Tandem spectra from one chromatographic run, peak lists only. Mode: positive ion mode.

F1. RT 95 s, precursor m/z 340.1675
70.0136 | 265,
110.0299 | 999,
147.0426 | 321,
155.0603 | 406,
244.1080 | 365,
266.1064 | 484,
298.0913 | 234,
305.1211 | 333,
316.1028 | 380,
323.1320 | 577

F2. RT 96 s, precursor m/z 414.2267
70.0139 | 168,
86.0497 | 84,
130.0124 | 191,
143.0827 | 204,
147.0420 | 666,
227.0793 | 146,
244.1081 | 999,
245.1109 | 135

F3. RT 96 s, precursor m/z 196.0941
70.0143 | 130,
84.0331 | 81,
103.0112 | 289,
120.0413 | 999,
121.0449 | 71,
130.0490 | 88,
132.9213 | 67,
147.0779 | 46,
150.9350 | 121,
173.9543 | 42

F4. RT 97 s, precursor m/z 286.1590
70.0139 | 999,
84.0333 | 448,
86.0484 | 190,
110.0300 | 371,
120.0408 | 358,
127.0489 | 953,
129.0657 | 388,
155.0488 | 252,
229.1310 | 602,
244.1457 | 202

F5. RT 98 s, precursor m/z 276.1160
83.9971 | 132,
103.0114 | 44,
120.0414 | 999,
121.0447 | 99,
186.0630 | 95,
231.0902 | 161

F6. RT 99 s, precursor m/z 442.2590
70.0142 | 168,
133.0238 | 141,
169.1027 | 999,
170.1059 | 109,
183.1201 | 170,
197.1018 | 572,
211.1196 | 221,
227.0796 | 144,
232.1071 | 223,
329.1687 | 402

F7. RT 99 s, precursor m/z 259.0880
83.9965 | 236,
91.0083 | 413,
98.9311 | 619,
110.0302 | 436,
116.9458 | 420,
120.0413 | 999,
130.0270 | 173,
134.9596 | 286,
150.9352 | 236,
175.0572 | 288

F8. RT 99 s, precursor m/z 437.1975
70.0139 | 440,
110.0297 | 275,
120.0412 | 940,
157.0646 | 874,
167.0502 | 370,
169.1027 | 300,
185.0647 | 638,
207.0878 | 999,
253.0989 | 288,
308.1427 | 276

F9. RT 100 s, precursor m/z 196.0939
70.0141 | 131,
84.0335 | 127,
103.0109 | 253,
120.0413 | 999,
121.0446 | 92,
130.0487 | 102,
132.9212 | 77,
147.0782 | 50,
150.9351 | 131,
173.9541 | 45

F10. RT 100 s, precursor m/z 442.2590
70.0138 | 151,
133.0237 | 178,
169.1027 | 999,
170.1063 | 122,
183.1209 | 194,
197.1021 | 604,
211.1193 | 265,
232.1064 | 235,
329.1688 | 495,
442.2594 | 129

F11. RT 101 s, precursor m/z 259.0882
83.9967 | 207,
91.0080 | 251,
98.9312 | 661,
110.0296 | 358,
116.9460 | 436,
120.0409 | 999,
134.9593 | 328,
150.9348 | 237,
152.9729 | 256,
175.0559 | 251

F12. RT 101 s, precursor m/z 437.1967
70.0140 | 448,
110.0303 | 206,
120.0412 | 834,
157.0650 | 734,
167.0509 | 445,
169.1024 | 244,
185.0634 | 545,
207.0872 | 999,
235.0870 | 294,
332.0777 | 213

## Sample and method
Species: Pseudomonas fluorescens
Acquired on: impact HD
This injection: medium: DSMZ medium 535; strain: DSM 106121; extract: methanol; setting: growth temperature 30 C
Study: Untargeted LC-MS/MS bacterial exometabolome
